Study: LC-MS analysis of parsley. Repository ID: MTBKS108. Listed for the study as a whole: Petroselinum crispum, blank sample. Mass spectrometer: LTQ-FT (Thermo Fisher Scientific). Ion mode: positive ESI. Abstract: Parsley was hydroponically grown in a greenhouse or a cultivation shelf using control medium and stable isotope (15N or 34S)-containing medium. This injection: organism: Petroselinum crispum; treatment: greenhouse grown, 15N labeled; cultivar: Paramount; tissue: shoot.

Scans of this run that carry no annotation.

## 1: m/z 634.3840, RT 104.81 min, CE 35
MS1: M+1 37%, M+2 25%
{mz 447.4807 intens 2065, mz 517.6037 intens 1647, mz 532.6246 intens 2295, mz 546.3978 intens 3174, mz 572.5699 intens 5532, mz 573.5678 intens 2333, mz 574.5129 intens 3733, mz 575.6629 intens 5220, mz 576.6481 intens 3813, mz 588.1978 intens 1918, mz 589.7203 intens 1788, mz 599.3248 intens 2644, mz 615.5698 intens 1932, mz 616.5134 intens 10000}

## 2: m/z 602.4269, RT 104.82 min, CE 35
{mz 235.1974 intens 1007, mz 278.2653 intens 1549, mz 379.4108 intens 1863, mz 450.4316 intens 1545, mz 451.1668 intens 1526, mz 456.3851 intens 1442, mz 457.6606 intens 2386, mz 460.1935 intens 1014, mz 500.5203 intens 1404, mz 514.5558 intens 1493, mz 542.7339 intens 2208, mz 544.4559 intens 5410, mz 558.2608 intens 3184, mz 584.5214 intens 10000}

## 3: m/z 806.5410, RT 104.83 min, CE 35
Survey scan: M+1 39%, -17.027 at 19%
{mz 474.2190 intens 1587, mz 503.2699 intens 1884, mz 518.5655 intens 1725, mz 576.5535 intens 2090, mz 630.7054 intens 1616, mz 631.6306 intens 1880, mz 662.6149 intens 1616, mz 746.5691 intens 10000, mz 747.6409 intens 3171, mz 762.4444 intens 1587, mz 764.6643 intens 1859, mz 776.4356 intens 2551, mz 787.6089 intens 1915, mz 788.5989 intens 8110}

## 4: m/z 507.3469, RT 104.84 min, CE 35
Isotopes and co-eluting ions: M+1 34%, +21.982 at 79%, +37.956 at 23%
{mz 269.3306 intens 1060, mz 271.2512 intens 1403, mz 296.2964 intens 1555, mz 349.3083 intens 1074, mz 389.4009 intens 2161, mz 405.3314 intens 1532, mz 419.3526 intens 3035, mz 445.3351 intens 1118, mz 447.2973 intens 5444, mz 449.3902 intens 3691, mz 463.4865 intens 1223, mz 471.4558 intens 1282, mz 488.6972 intens 1388, mz 489.4865 intens 10000}

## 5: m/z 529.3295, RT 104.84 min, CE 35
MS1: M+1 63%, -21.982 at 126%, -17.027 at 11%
{mz 393.2180 intens 10000, mz 394.1891 intens 500, mz 395.2700 intens 4695}

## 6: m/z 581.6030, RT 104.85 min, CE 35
{mz 249.1075 intens 2401, mz 293.2722 intens 2247, mz 335.2304 intens 2125, mz 353.1604 intens 2240, mz 365.2788 intens 2311, mz 379.3260 intens 2151, mz 463.3679 intens 2810, mz 479.5110 intens 2164, mz 493.3823 intens 6587, mz 507.3057 intens 3069, mz 521.3163 intens 9390, mz 535.1501 intens 2183, mz 563.3174 intens 10000, mz 564.1707 intens 5337}

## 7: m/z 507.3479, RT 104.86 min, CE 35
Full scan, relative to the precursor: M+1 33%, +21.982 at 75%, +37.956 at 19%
{mz 269.2248 intens 1827, mz 297.2614 intens 1199, mz 389.4021 intens 1405, mz 391.2184 intens 1700, mz 393.2232 intens 1368, mz 419.2810 intens 4045, mz 421.2989 intens 1207, mz 433.2064 intens 1851, mz 445.4599 intens 2074, mz 447.3355 intens 7397, mz 449.4291 intens 5088, mz 461.1953 intens 1694, mz 463.3939 intens 1368, mz 489.4170 intens 10000}

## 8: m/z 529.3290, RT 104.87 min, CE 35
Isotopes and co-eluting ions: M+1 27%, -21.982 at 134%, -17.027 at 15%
{mz 392.3380 intens 366, mz 393.2211 intens 10000, mz 395.3022 intens 4158}

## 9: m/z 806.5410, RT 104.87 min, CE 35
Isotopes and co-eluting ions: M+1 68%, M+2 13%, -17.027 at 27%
{mz 547.6243 intens 3274, mz 551.3842 intens 3350, mz 633.6052 intens 3306, mz 635.4553 intens 3572, mz 645.2731 intens 3223, mz 661.6154 intens 3677, mz 719.5466 intens 3589, mz 733.5560 intens 4966, mz 745.2385 intens 3657, mz 747.4972 intens 5332, mz 749.6371 intens 5371, mz 761.7351 intens 3564, mz 789.1827 intens 5898, mz 789.9460 intens 10000}

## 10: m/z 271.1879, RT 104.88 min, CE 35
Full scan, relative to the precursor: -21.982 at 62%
{mz 87.9173 intens 1557, mz 152.9872 intens 4874, mz 157.9965 intens 1574, mz 185.0505 intens 1576, mz 189.1495 intens 1621, mz 197.1948 intens 3462, mz 201.0188 intens 4219, mz 213.1339 intens 1403, mz 215.1559 intens 10000, mz 229.1456 intens 5430, mz 241.2080 intens 5083, mz 243.2166 intens 3594, mz 253.2477 intens 8155, mz 256.2120 intens 5134}

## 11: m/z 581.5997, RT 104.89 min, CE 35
{mz 373.3058 intens 1691, mz 379.3041 intens 1403, mz 391.3036 intens 1838, mz 393.2882 intens 2578, mz 451.1203 intens 3020, mz 461.3649 intens 1757, mz 465.1869 intens 1406, mz 477.1847 intens 1459, mz 493.3652 intens 1692, mz 507.3898 intens 4236, mz 521.3597 intens 8228, mz 523.4766 intens 2510, mz 537.2896 intens 1583, mz 563.3342 intens 10000}

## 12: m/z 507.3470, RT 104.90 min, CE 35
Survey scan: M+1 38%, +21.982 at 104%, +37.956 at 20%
{mz 269.2108 intens 3181, mz 271.1388 intens 1416, mz 337.2615 intens 1738, mz 377.1707 intens 1417, mz 389.4336 intens 1964, mz 405.4296 intens 1389, mz 419.2939 intens 4368, mz 433.3186 intens 1470, mz 447.4691 intens 6992, mz 448.8199 intens 1488, mz 449.4462 intens 3682, mz 463.3624 intens 1631, mz 488.7411 intens 1785, mz 489.5096 intens 10000}

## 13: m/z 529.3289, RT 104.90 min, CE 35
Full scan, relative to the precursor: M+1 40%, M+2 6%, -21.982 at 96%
{mz 393.2380 intens 10000, mz 394.4089 intens 496, mz 395.2371 intens 5615}

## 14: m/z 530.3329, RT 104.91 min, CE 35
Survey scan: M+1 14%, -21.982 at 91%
{mz 393.2339 intens 5166, mz 394.2669 intens 10000, mz 395.3995 intens 3179, mz 396.2586 intens 4294, mz 512.3077 intens 380}

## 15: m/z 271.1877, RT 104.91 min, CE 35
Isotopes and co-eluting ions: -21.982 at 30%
{mz 89.1267 intens 1973, mz 152.9853 intens 5289, mz 158.0329 intens 1651, mz 201.2554 intens 1653, mz 213.2063 intens 1976, mz 215.2376 intens 10000, mz 225.1339 intens 5378, mz 228.1790 intens 920, mz 234.9905 intens 3698, mz 242.2542 intens 1898, mz 243.0671 intens 6806, mz 253.0343 intens 4711, mz 254.0606 intens 2001, mz 256.2810 intens 5799}

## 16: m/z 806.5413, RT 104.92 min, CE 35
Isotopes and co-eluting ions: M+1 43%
{mz 445.1983 intens 2457, mz 557.6146 intens 2389, mz 559.5598 intens 2510, mz 601.3824 intens 3787, mz 619.4977 intens 3218, mz 647.1361 intens 3059, mz 661.3770 intens 4851, mz 677.4587 intens 3499, mz 705.5435 intens 3909, mz 717.4821 intens 3906, mz 719.7207 intens 2849, mz 747.4962 intens 8760, mz 761.5733 intens 4741, mz 789.8178 intens 10000}

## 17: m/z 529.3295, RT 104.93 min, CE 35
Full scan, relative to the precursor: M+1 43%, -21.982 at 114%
{mz 392.3484 intens 284, mz 393.2588 intens 6108, mz 394.2375 intens 10000, mz 395.2702 intens 3789, mz 396.3359 intens 5796, mz 512.5551 intens 307}

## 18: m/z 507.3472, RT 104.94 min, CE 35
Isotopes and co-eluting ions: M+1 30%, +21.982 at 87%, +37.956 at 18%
{mz 270.1549 intens 1799, mz 296.2395 intens 3313, mz 297.3084 intens 1473, mz 298.2731 intens 1539, mz 318.2556 intens 1790, mz 407.2191 intens 1472, mz 408.4702 intens 1910, mz 420.2790 intens 1775, mz 447.8384 intens 5020, mz 450.2425 intens 5122, mz 462.5522 intens 1821, mz 472.4269 intens 2083, mz 490.4209 intens 10000, mz 491.4502 intens 3274}

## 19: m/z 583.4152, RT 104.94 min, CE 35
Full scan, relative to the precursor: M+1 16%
{mz 337.1915 intens 1738, mz 351.3390 intens 2573, mz 403.2225 intens 2712, mz 423.1857 intens 1830, mz 481.3716 intens 1752, mz 495.2602 intens 4004, mz 509.2512 intens 3374, mz 523.3920 intens 5078, mz 525.3416 intens 2299, mz 533.3255 intens 1653, mz 537.2610 intens 2307, mz 564.7997 intens 3145, mz 565.4424 intens 10000, mz 566.4037 intens 1698}

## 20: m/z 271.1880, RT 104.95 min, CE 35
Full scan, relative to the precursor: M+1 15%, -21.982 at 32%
{mz 130.0116 intens 2476, mz 153.0210 intens 3046, mz 159.1626 intens 1644, mz 175.0842 intens 1384, mz 183.0125 intens 1903, mz 188.9398 intens 1310, mz 191.2149 intens 1307, mz 215.0138 intens 8710, mz 224.9626 intens 3399, mz 229.1608 intens 2513, mz 230.2540 intens 3202, mz 243.2074 intens 3809, mz 253.0451 intens 10000, mz 257.2955 intens 1487}

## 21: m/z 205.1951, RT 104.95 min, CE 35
{mz 81.0682 intens 588, mz 94.9982 intens 1604, mz 107.0368 intens 591, mz 109.0241 intens 2211, mz 121.0770 intens 2749, mz 122.9778 intens 1109, mz 135.0164 intens 3887, mz 149.0174 intens 10000, mz 163.1143 intens 1440, mz 177.2246 intens 338}

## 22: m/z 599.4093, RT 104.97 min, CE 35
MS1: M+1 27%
{mz 221.1339 intens 1254, mz 353.2603 intens 1862, mz 355.2467 intens 1136, mz 391.4552 intens 911, mz 411.1315 intens 1737, mz 427.3049 intens 1774, mz 481.4264 intens 1526, mz 507.3980 intens 6782, mz 511.4056 intens 1359, mz 525.3430 intens 2522, mz 539.3976 intens 959, mz 541.4560 intens 967, mz 555.2047 intens 879, mz 581.5052 intens 10000}

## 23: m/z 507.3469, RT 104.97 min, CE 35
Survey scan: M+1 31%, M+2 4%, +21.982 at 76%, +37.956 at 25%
{mz 266.8149 intens 1326, mz 270.2381 intens 1283, mz 284.1435 intens 1283, mz 311.2541 intens 1090, mz 328.2291 intens 1002, mz 336.3860 intens 1827, mz 346.3167 intens 1025, mz 420.1822 intens 2659, mz 448.6579 intens 4426, mz 450.3870 intens 3047, mz 451.4619 intens 2742, mz 476.9731 intens 1069, mz 490.2856 intens 10000, mz 491.3544 intens 1528}

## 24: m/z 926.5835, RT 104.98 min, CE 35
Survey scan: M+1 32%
{mz 741.7062 intens 2190, mz 810.4949 intens 6763, mz 822.1876 intens 7778, mz 838.7042 intens 3503, mz 864.6850 intens 6924, mz 866.8927 intens 4814, mz 868.2266 intens 5864, mz 869.0981 intens 8765, mz 882.7961 intens 1927, mz 885.2153 intens 9775, mz 908.9990 intens 10000}

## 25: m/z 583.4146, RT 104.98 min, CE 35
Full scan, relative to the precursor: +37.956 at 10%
{mz 309.1313 intens 2261, mz 381.4706 intens 1835, mz 395.2208 intens 2444, mz 411.3284 intens 1859, mz 453.1319 intens 3333, mz 479.2429 intens 2140, mz 495.2509 intens 1769, mz 509.4281 intens 1682, mz 523.3040 intens 4285, mz 525.4677 intens 2031, mz 536.9879 intens 2032, mz 539.3950 intens 1753, mz 564.5518 intens 3760, mz 565.5438 intens 10000}

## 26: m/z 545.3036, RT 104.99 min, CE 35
{mz 296.3335 intens 1128, mz 339.2582 intens 371, mz 383.1732 intens 266, mz 409.1610 intens 10000, mz 410.6507 intens 1541, mz 411.2689 intens 3408, mz 413.1717 intens 467, mz 457.4905 intens 929, mz 485.4236 intens 378, mz 487.5659 intens 1202, mz 499.8633 intens 257, mz 501.4983 intens 712, mz 526.2787 intens 432, mz 527.4585 intens 2722}

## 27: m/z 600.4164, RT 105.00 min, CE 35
{mz 235.2122 intens 887, mz 281.2936 intens 864, mz 352.3873 intens 1809, mz 400.4440 intens 1062, mz 405.2433 intens 1039, mz 454.3147 intens 847, mz 526.2131 intens 2456, mz 538.4564 intens 836, mz 540.7766 intens 917, mz 542.3626 intens 2698, mz 555.2288 intens 1191, mz 564.5826 intens 941, mz 581.8087 intens 1560, mz 582.5110 intens 10000}

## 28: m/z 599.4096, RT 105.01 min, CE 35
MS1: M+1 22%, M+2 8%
{mz 221.2688 intens 1633, mz 255.2102 intens 1449, mz 353.4104 intens 2275, mz 367.2653 intens 1138, mz 381.3160 intens 1501, mz 411.3840 intens 1145, mz 419.3787 intens 1600, mz 467.3566 intens 1208, mz 507.4573 intens 4644, mz 511.2978 intens 1715, mz 525.1658 intens 3042, mz 539.3442 intens 1617, mz 541.4374 intens 3718, mz 581.4800 intens 10000}

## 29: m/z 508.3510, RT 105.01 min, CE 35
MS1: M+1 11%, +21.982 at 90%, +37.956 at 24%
{mz 256.2615 intens 1735, mz 279.3316 intens 1251, mz 336.3462 intens 1411, mz 390.2690 intens 1760, mz 406.3574 intens 1652, mz 421.2136 intens 1304, mz 448.3989 intens 5264, mz 449.4836 intens 1801, mz 450.4372 intens 4924, mz 462.1153 intens 2273, mz 477.2195 intens 1597, mz 489.8426 intens 2820, mz 490.4738 intens 10000, mz 491.4352 intens 3796}

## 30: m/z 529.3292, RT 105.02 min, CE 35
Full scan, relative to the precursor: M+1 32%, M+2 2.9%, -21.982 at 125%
{mz 393.2646 intens 5332, mz 394.2579 intens 10000, mz 395.2469 intens 3696, mz 396.3541 intens 7432, mz 512.4673 intens 249}
